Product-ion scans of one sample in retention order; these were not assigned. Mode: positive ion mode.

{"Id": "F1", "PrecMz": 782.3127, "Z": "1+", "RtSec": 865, "MZ": [184.0690,223.0900,281.0231,284.9390,299.0660,355.1230,358.9620,371.1470,429.1610,445.1161], "abundance": [19,20,12,15,16,100,33,46,33,12]}

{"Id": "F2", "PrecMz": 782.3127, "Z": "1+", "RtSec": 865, "MZ": [266.9660,281.0240,324.8951,341.0400,355.0140,371.0840,429.1411,445.1471,503.1011,519.2241], "abundance": [25,24,19,49,92,100,63,88,14,16]}

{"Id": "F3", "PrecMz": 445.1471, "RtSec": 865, "MZ": [73.0150,147.0671,149.0350,207.0560,220.7500,223.8371,225.1370,324.8230,325.1701,340.9791], "abundance": [100,37,42,12,5,4,18,18,5,47]}

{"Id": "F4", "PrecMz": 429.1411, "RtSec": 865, "MZ": [72.9781,147.1150,147.8780,149.0010,206.7950,324.9460,341.0361,341.7100,342.8191,358.9370], "abundance": [100,30,3,27,10,8,64,15,12,8]}

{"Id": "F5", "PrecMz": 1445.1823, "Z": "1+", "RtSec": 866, "MZ": [149.1030,221.1051,597.2030,923.8051,984.0110,984.9100,1056.7351,1058.9081,1147.0460,1235.0110], "abundance": [34,46,19,29,20,62,38,57,41,100]}

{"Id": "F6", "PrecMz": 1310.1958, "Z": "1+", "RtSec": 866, "MZ": [149.0050,220.9780,536.0840,610.1810,669.8520,923.0920,923.8981,950.9781,1100.0861,1188.0300], "abundance": [45,50,38,45,56,51,100,38,86,42]}

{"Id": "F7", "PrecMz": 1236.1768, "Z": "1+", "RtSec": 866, "MZ": [221.0550,461.9060,534.9800,668.9330,789.7700,804.0600,849.8590,877.8670,1026.0150,1114.0081], "abundance": [54,52,58,42,51,60,70,46,63,100]}

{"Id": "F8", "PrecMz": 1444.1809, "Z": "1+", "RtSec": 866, "MZ": [668.9770,669.9840,937.8850,983.8680,1056.8981,1058.0631,1145.9191,1160.0360,1233.9951,1322.1760], "abundance": [42,39,37,51,61,69,87,36,97,100]}

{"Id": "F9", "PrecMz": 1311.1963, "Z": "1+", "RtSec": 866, "MZ": [149.0710,221.0971,804.9370,850.8860,923.8290,924.9371,938.9770,1101.0491,1115.1920,1189.1650], "abundance": [41,42,31,46,34,85,52,100,42,53]}

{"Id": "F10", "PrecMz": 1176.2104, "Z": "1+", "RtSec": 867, "MZ": [148.9350,221.1360,460.9070,535.9550,669.0270,788.8860,789.9250,803.9951,863.9170,877.9910], "abundance": [62,100,62,64,74,56,68,55,60,54]}

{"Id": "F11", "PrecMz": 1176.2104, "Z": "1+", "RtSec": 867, "MZ": [952.0300,966.0300,980.1871,1040.1180,1053.0880,1054.1311,1070.1270,1128.2161,1142.2211,1160.0480], "abundance": [25,45,12,73,14,87,14,47,100,12]}

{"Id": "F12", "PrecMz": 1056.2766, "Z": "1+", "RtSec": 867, "MZ": [149.0780,221.1160,223.0350,225.0300,355.1300,358.9041,534.8751,594.9920,608.9700,668.9630], "abundance": [83,87,38,100,100,54,80,79,77,45]}

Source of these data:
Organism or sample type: Komagataella phaffii
Instrument: Orbitrap ID-X
Sample: method: reverse phase, positive mode, MSn (MS3) on Orbitrap ID-X; material: yeast cells
Title: Komagataella phaffii lipids RP IDX
Accession: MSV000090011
